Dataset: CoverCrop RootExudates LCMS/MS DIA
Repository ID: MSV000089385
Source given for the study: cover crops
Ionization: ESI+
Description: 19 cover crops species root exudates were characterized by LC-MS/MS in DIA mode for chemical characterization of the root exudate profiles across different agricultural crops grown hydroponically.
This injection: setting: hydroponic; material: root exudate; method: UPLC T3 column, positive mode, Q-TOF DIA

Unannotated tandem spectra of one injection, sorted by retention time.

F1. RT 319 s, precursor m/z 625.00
strong (>30%): 563.3774 479.1526 340.2277 335.1261 331.2097
medium (5-30%): 621.3837 564.3802 550.3502 536.3308 480.1563 472.2547 464.3094 458.3618 456.3475 451.2767 449.2727 418.3054 363.1427 341.2325 336.1302 332.2130 329.1918 313.1444 311.2010 292.2275 279.0947 265.1081 238.1593 226.1598 207.0660 201.0483 149.0231 133.0871 114.0919 105.0702 91.0546

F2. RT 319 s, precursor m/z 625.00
strong (>30%): 563.3771 479.1525 340.2276 335.1256 331.2092
medium (5-30%): 621.3832 564.3806 549.3616 536.3306 480.1562 472.7577 472.2562 464.3095 458.3616 451.2777 449.2708 418.3069 341.2326 332.2133 329.1926 313.1450 311.2011 279.0945 265.1072 238.1590 230.1909 226.1591 207.0663 196.1116 149.0235 119.0856 115.0551 114.0917 105.0699 91.0542 84.9596

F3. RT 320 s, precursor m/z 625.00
strong (>30%): 563.3773 451.2775 331.2092 226.1591
medium (5-30%): 564.3800 549.3599 548.3534 536.3302 479.1524 472.7577 472.2558 464.3095 458.3620 452.2810 449.2720 418.3154 341.2340 340.2270 335.1261 332.2133 329.1913 311.2011 279.0932 265.1071 238.1588 227.1683 210.1479 207.0656 201.0475 196.1132 149.0244 133.0866 119.0854 114.0916 105.0702 91.0545

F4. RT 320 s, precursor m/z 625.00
strong (>30%): 563.3773 472.2559 451.2777 331.2090 226.1591 114.0914
medium (5-30%): 564.3796 548.3526 536.3301 479.1520 473.2588 472.7584 469.2468 464.3092 458.3621 452.2825 449.2710 418.3213 400.3210 341.2349 340.2275 335.1267 332.2126 329.1938 311.2015 279.0940 265.1078 238.1590 227.1681 207.0656 201.0474 133.0882 128.0637 119.0858 105.0702 91.0543

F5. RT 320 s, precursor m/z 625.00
strong (>30%): 563.3776 479.1533 472.7585 472.2563 458.3625 451.2781 331.2090 226.1592 114.0915
medium (5-30%): 564.3795 548.3530 473.2603 469.2462 464.3082 459.3660 449.2724 400.3213 340.2281 338.2113 332.2137 329.1929 279.0935 265.1075 238.1588 227.1684 207.0666 201.0480 149.0243 145.1013 133.0876 128.0635 119.0856 115.0542 105.0700 91.0548 84.9597

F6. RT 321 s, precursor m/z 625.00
strong (>30%): 563.3768 479.1519 472.7575 472.2557 458.3622 338.2115 331.2091 238.1586 226.1591 114.0916
medium (5-30%): 564.3804 550.3474 548.3521 486.2357 473.2596 459.3662 451.2782 449.2707 431.2248 400.3196 354.2039 332.2126 329.1926 296.2008 279.0935 265.1069 228.1635 207.0657 201.0470 149.0235 133.0866 119.0856 115.0544 105.0697 91.0544 84.9598

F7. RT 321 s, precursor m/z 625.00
strong (>30%): 563.3770 479.1524 472.2567 458.3618 354.2050 338.2120 331.2090 296.2014 238.1594 226.1591 114.0918
medium (5-30%): 564.3801 550.3474 548.3540 486.2368 479.2451 472.7577 459.3652 449.2711 339.2153 332.2149 329.1928 279.0931 265.1077 240.1745 228.1634 210.1488 207.0664 201.0471 149.0238 128.0637 119.0857 115.0546 112.1123 91.0544 84.9596

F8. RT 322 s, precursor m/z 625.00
strong (>30%): 563.3774 486.2360 479.1528 458.3623 354.2054 338.2117 331.2090 296.2012 238.1595 226.1593 114.0917
medium (5-30%): 564.3818 549.3594 548.3522 486.7375 472.2572 396.2539 387.2002 355.2104 339.2152 329.1936 308.1640 279.0946 265.1081 240.1749 239.1620 230.1910 207.0662 201.0474 191.0719 149.0241 119.0861 112.1122 105.0702 91.0547 84.9597

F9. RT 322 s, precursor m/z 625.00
strong (>30%): 564.3806 563.3771 486.2353 479.1523 458.3621 354.2053 338.2118 331.2086 240.1743 238.1593 226.1591 114.0917
medium (5-30%): 549.3609 548.3537 486.7375 387.2028 355.2085 339.2162 329.1927 308.1653 296.2008 279.0943 265.1079 230.1910 210.1322 207.0667 201.0479 196.1124 191.0717 133.0877 128.0641 119.0861 112.1120 105.0704 91.0546 84.9601

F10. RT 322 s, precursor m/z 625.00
strong (>30%): 564.3798 563.3781 479.1523 458.3619 354.2051 338.2120 331.2079 240.1748 238.1590 226.1588 191.0708 114.0916
medium (5-30%): 576.4075 549.3598 548.3537 486.2361 387.1985 355.2110 329.1916 321.1674 279.0954 239.1619 230.1910 227.1069 210.1479 210.1271 207.0663 201.0468 196.1126 128.0630 119.0860 115.0550 112.1126 105.0704 91.0546 84.9601

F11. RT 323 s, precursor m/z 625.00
strong (>30%): 563.3765 479.1548 458.3632 354.2044 331.2082 279.0943 240.1747 238.1592 230.1908 226.1588 191.0709 114.0918 112.1127 91.0547
medium (5-30%): 577.4031 576.4088 564.3809 486.2371 444.3458 387.1987 338.2126 337.1409 321.1666 265.1082 239.1628 227.1069 207.0670 201.0471 196.1122 145.1009 128.0627 119.0855 115.0544 105.0703 100.1128 84.9595

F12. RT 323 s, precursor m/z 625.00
strong (>30%): 576.4083 563.3751 479.1533 460.3765 458.3624 451.2773 354.2039 337.1421 279.0946 238.1591 230.1907 228.1641 226.1593 210.1471 207.0667 201.0478 191.0706 114.0916 91.0543 84.9600
medium (5-30%): 577.4006 562.3492 536.3315 459.3668 444.3467 387.2002 331.2069 321.1672 265.1071 240.1739 227.1081 121.0654 119.0863 115.0543 112.1124 105.0699

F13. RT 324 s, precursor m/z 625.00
strong (>30%): 460.3777 458.3628 451.2765 337.1422 238.1582 226.1588 191.0708 114.0915
medium (5-30%): 577.3981 576.4067 563.3734 562.3502 550.3468 536.3313 521.2578 493.2964 479.1544 461.3807 444.3459 331.2076 321.1677 288.1964 279.0937 265.1073 230.1908 228.1610 227.1071 210.1481 207.0665 201.0477 128.0640 115.0550 112.1124 105.0700 91.0543 84.9598

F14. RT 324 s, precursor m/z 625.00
strong (>30%): 460.3782 451.2777 114.0916
medium (5-30%): 589.3193 550.3473 521.2592 494.2705 493.2974 479.1533 461.3822 458.3624 452.2820 369.1671 337.1412 321.1681 288.1974 279.0946 265.1078 240.1756 238.1592 230.1907 228.1596 227.1077 226.1595 222.1286 210.1486 207.0667 201.0484 191.0715 128.0634 119.0856 115.0546 112.1127 105.0706 91.0546 84.9599

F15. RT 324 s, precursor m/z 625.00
strong (>30%): 460.3785 451.2781 114.0917
medium (5-30%): 589.3204 577.3984 521.2584 494.2701 493.2969 479.1537 462.3894 461.3817 452.2824 396.2895 363.1422 337.1432 288.1974 279.0947 265.1077 262.1628 238.1587 230.1905 228.1605 227.1075 226.1589 222.1275 207.0667 203.1068 201.0478 191.0711 128.0634 119.0866 115.0546 112.1127 105.0710 91.0546 84.9602

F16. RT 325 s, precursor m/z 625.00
strong (>30%): 460.3786 451.2776 114.0916
medium (5-30%): 589.3174 577.3969 521.2570 494.7699 494.2696 493.2955 479.1549 462.3921 461.3820 452.2818 396.2905 369.1661 363.1417 279.0941 265.1078 262.1622 238.1592 230.1914 228.1632 227.1069 226.1594 222.1289 207.0667 203.1069 201.0474 191.0703 133.0881 119.0858 115.0542 112.1126 105.0703 91.0545 84.9598

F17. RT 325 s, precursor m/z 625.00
strong (>30%): 494.2697 462.3934 460.3782 451.2775 238.1590 114.0917
medium (5-30%): 604.8965 521.2573 494.7708 493.2971 463.3974 461.3810 452.2828 396.2908 369.1672 363.1430 279.0938 265.1082 262.1623 242.1913 230.1903 228.1662 227.1065 226.1589 211.1127 207.0667 203.1076 201.0483 149.0242 133.0880 128.0640 115.0547 112.1123 105.0704 91.0546 84.9600

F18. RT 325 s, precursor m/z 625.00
strong (>30%): 494.7712 494.2696 462.3939 460.3781 238.1599 114.0918
medium (5-30%): 605.3984 604.8976 495.2730 493.2960 479.1544 463.3975 461.3807 451.2777 375.2349 369.1666 363.1438 279.0945 265.1078 262.1621 242.1915 240.1746 230.1907 228.1671 227.1072 226.1589 207.0663 201.0474 177.1140 133.0881 119.0855 115.0543 112.1126 105.0704 91.0546 84.9602

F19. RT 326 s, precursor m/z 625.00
strong (>30%): 494.7715 494.2701 462.3936 238.1596 114.0917
medium (5-30%): 605.3956 604.8963 495.2717 493.2982 479.1534 463.3972 460.3776 456.3471 375.2360 369.1672 363.1434 279.0943 265.1081 262.1630 242.1911 240.1750 239.1611 230.1905 228.1678 227.1069 226.1593 223.1364 222.1286 201.0474 133.0877 128.0638 115.0547 112.1122 105.0700 91.0545 84.9600

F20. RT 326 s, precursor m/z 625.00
strong (>30%): 604.8950 494.7704 494.2696 462.3937 456.3472 369.1675 240.1745 238.1593 230.1910 226.1591 223.1350 222.1276 114.0917
medium (5-30%): 605.3981 508.2517 495.2719 493.2960 479.1520 463.3987 457.3500 375.2350 363.1432 279.0943 265.1089 247.2178 242.1912 239.1612 228.1678 227.1073 210.1457 201.0481 128.0626 115.0543 112.1124 105.0705 91.0545

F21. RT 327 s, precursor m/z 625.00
strong (>30%): 494.2700 456.3463 240.1752 238.1589 114.0917
medium (5-30%): 605.3971 604.8959 577.3930 508.2486 494.7700 479.1532 476.3111 462.3947 457.3507 454.2960 375.2354 369.1674 363.1418 279.0952 265.1072 247.2166 242.1903 239.1610 230.1902 227.1069 226.1589 223.1352 222.1276 201.0473 181.0866 128.0627 119.0859 115.0545 112.1125 105.0705 91.0545

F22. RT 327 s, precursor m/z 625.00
strong (>30%): 456.3477 240.1749
medium (5-30%): 605.3985 604.8964 577.3940 550.3468 508.2505 494.2699 493.2993 479.1541 457.3508 454.2990 375.2358 369.1684 363.1441 337.1428 279.0941 265.1084 247.2181 242.1914 241.1830 238.1595 230.1912 226.1585 223.1366 222.1284 201.0475 181.0872 128.0630 119.0859 115.0547 114.0918 112.1125 105.0705 91.0546 84.9603

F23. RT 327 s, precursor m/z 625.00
strong (>30%): 457.3507 456.3470 240.1746
medium (5-30%): 605.3977 604.8954 577.3947 564.3625 550.3466 508.7505 508.2490 493.2971 479.1534 375.2365 369.1675 363.1427 337.1422 279.0944 265.1080 242.1917 238.1594 230.1911 228.1669 226.1590 223.1365 222.1281 211.1128 210.1501 201.0469 181.0869 129.0696 119.0856 115.0548 114.0915 105.0705 91.0545 84.9601

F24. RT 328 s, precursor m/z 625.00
strong (>30%): 456.3471 240.1749 238.1593 181.0870 114.0918
medium (5-30%): 605.3990 604.8962 577.3927 565.3699 564.3625 550.3482 508.2513 479.1547 457.3507 451.2762 375.2357 369.1665 363.1421 337.1413 279.0944 242.1915 230.1909 226.1595 223.1376 222.1282 211.1125 210.1487 201.0476 128.0632 119.0860 115.0543 112.1127 111.0451 105.0700 91.0544 84.9601

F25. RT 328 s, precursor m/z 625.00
strong (>30%): 605.3958 604.8950 577.3942 564.3623 456.3472 451.2777 375.2358 363.1431 337.1423 240.1745 238.1591 226.1588 181.0870 114.0919
medium (5-30%): 565.3646 550.3480 493.2981 479.1535 457.3503 444.3467 369.1672 279.0939 242.1911 239.1651 230.1908 228.1653 211.1122 210.1471 207.0661 201.0483 119.0860 115.0545 112.1121 105.0703 91.0546 84.9598

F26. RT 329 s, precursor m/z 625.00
strong (>30%): 564.3619 451.2776 363.1420 296.2010 238.1596 114.0917
medium (5-30%): 605.3961 604.8951 589.3192 577.3930 565.3649 493.2983 479.1536 476.3098 456.3464 452.2832 444.3469 376.2082 375.2357 369.1675 337.1410 279.0952 242.1902 240.1747 230.1908 228.1640 226.1588 211.1122 210.1485 207.0667 201.0467 181.0874 119.0859 105.0703 91.0543 84.9599

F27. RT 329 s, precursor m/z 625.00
strong (>30%): 564.3626 451.2782 296.2014
medium (5-30%): 605.3993 604.8962 589.3188 577.3948 565.3644 493.2968 479.1542 476.3115 456.3481 452.2860 444.3476 376.2091 375.2357 363.1427 337.1432 297.2045 279.0942 242.1908 240.1750 238.1594 230.1908 228.1614 227.1715 226.1583 211.1108 210.1478 203.1070 128.0637 119.0862 115.0545 114.0916 91.0546 84.9600

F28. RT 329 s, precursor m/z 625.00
strong (>30%): 296.2012
medium (5-30%): 564.3619 451.2777 444.3473 363.1421 297.2045 114.0917
weak (<5%): 589.3203 577.3934 565.3646 516.2830 493.2987 479.1537 452.2851 375.2365 298.2083 287.0905 281.1778 279.0945 242.1905 240.1747 238.1589 230.1906 228.1649 226.1582 211.1111 210.1480 203.1065 201.0476 160.0882 159.0808 145.0655 128.0641 105.0707 91.0544 84.9602

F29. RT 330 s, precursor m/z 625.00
strong (>30%): 296.2016
medium (5-30%): 451.2780 297.2048 114.0918
weak (<5%): 589.3201 564.3624 516.2828 479.1539 458.3626 452.2844 444.3468 375.2356 363.1427 298.2081 287.0910 281.1776 238.1597 230.1912 228.1657 226.1598 211.1089 210.1488 203.1070 194.0976 160.0881 159.0808 145.0652

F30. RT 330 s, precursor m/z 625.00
strong (>30%): 296.2012
medium (5-30%): 516.7842 516.2826 479.1525 458.3619 363.1422 297.2045 287.0910 211.1113 203.1072 160.0881 145.0651 114.0916
weak (<5%): 577.3940 517.2851 464.3094 459.3657 451.2772 444.3479 375.2354 373.1837 369.1615 281.1772 242.1907 240.1748 238.1590 230.1908 228.1661 226.1587 207.0664 188.0839 159.0807 149.0238 128.0635 115.0553 91.0546

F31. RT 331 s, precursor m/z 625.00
strong (>30%): 516.2822 458.3624 296.2010
medium (5-30%): 517.2853 516.7833 479.1520 464.3088 459.3654 444.3473 375.2365 373.1837 363.1416 297.2045 287.0897 242.1908 240.1742 238.1591 230.1901 226.1587 211.1110 207.0660 203.1069 188.0830 160.0881 159.0808 145.0648 128.0624 115.0547 114.0917 91.0545
weak (<5%): 577.3916 369.1599 281.1779 265.1083 149.0237 133.0862

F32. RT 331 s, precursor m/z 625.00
strong (>30%): 516.7841 516.2822 479.1524 459.3656 458.3621 373.1839 363.1417 296.2010 287.0901 203.1067 160.0881 114.0912
medium (5-30%): 577.3928 517.2858 464.3089 444.3450 375.2335 374.1867 297.2039 291.2047 265.1079 242.1904 240.1750 238.1593 230.1902 226.1580 211.1120 207.0663 188.0838 159.0808 149.0238 145.0644 133.0871 128.0620 115.0541 91.0544

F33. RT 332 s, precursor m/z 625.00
strong (>30%): 516.2819 479.1512 458.3619 373.1838 363.1415 296.2009 291.2044 203.1069 160.0878 114.0916
medium (5-30%): 577.3938 564.3619 516.7845 464.3087 459.3651 444.3464 389.2138 375.2353 374.1864 287.0903 265.1073 242.1901 238.1585 230.1906 226.1595 211.1119 207.0666 188.0839 159.0813 152.1067 149.0240 145.0643 133.0879 128.0632 115.0541 91.0543

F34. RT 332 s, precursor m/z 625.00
strong (>30%): 564.3616 479.1521 458.3625 373.1836 363.1414 291.2039 114.0916
medium (5-30%): 589.3200 577.3934 565.3630 565.2838 530.2612 516.2812 464.3080 459.3659 444.3470 389.2133 375.2364 374.1880 296.2012 289.1057 265.1082 242.1911 240.1757 238.1591 230.1911 210.1483 207.0653 203.1067 160.0879 152.1080 149.0235 139.0397 115.0546 91.0545 84.9599

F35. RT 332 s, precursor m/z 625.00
strong (>30%): 565.3639 564.3621 530.2616 479.1525 458.3619 373.1838 363.1422 291.2039 289.1051 139.0395 114.0917
medium (5-30%): 589.3182 577.3929 565.2828 530.7624 464.3085 444.3464 431.2267 389.2142 265.1082 252.1747 242.1909 240.1747 238.1595 230.1911 228.1629 221.1179 210.1485 207.0658 201.0477 152.1078 149.0232 128.0635 115.0546 105.0703 91.0548

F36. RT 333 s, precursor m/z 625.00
strong (>30%): 565.3639 564.3616 363.1422 289.1050 139.0394 114.0916
medium (5-30%): 589.3192 577.3929 565.2824 542.3794 530.2616 479.1522 464.3091 460.3775 458.3615 444.3455 389.2151 373.1851 291.2042 279.0930 252.1746 245.1151 242.1904 240.1745 238.1599 230.1908 228.1664 221.1182 210.1476 201.0475 153.0912 149.0240 115.0547 105.0697 91.0543 83.0493

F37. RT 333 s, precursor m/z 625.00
strong (>30%): 564.3616 289.1046 139.0389 114.0914
medium (5-30%): 589.3186 577.3953 565.3636 542.3790 530.2631 479.1522 464.3091 460.3779 389.2137 363.1418 290.1089 279.0935 252.1746 245.1151 242.1908 238.1584 230.1904 228.1617 226.1584 221.1176 210.1480 207.0653 201.0475 161.0959 153.0913 149.0236 145.1003 128.0630 115.0547 105.0701 91.0539 83.0494

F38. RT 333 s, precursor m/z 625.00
strong (>30%): 565.3647 564.3619 460.3785 289.1046 139.0392 114.0917
medium (5-30%): 589.3199 577.3931 542.3793 479.1530 464.3093 461.3814 389.2139 363.1423 252.1750 245.1150 242.1903 238.1591 230.1906 228.1642 226.1590 221.1174 210.1489 207.0659 201.0475 153.0906 149.0242 145.1012 133.1010 128.0641 119.0857 115.0548 105.0701 91.0550 84.9601 83.0495

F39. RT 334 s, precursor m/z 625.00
strong (>30%): 565.3647 564.3619 460.3781 289.1052 114.0918
medium (5-30%): 589.3187 577.3951 542.3809 479.1532 464.3094 461.3821 444.3476 431.2245 389.2148 363.1431 279.0933 265.1074 252.1757 242.1911 238.1594 230.1908 228.1642 226.1587 221.1177 210.1488 207.0662 201.0483 149.0237 145.1010 139.0398 133.1003 128.0633 119.0861 105.0702 91.0542 84.9599

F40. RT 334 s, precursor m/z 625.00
strong (>30%): 564.3620 479.1524 114.0919
medium (5-30%): 589.3190 565.3644 531.3876 460.3770 456.3445 444.3469 431.2246 419.2616 398.2175 363.1428 341.2452 289.1061 279.0946 265.1071 252.1741 242.1908 240.1754 238.1585 230.1904 228.1594 226.1594 210.1475 207.0656 201.0483 149.0239 145.1009 139.0389 133.0999 128.0635 119.0854 115.0546 105.0702 91.0548
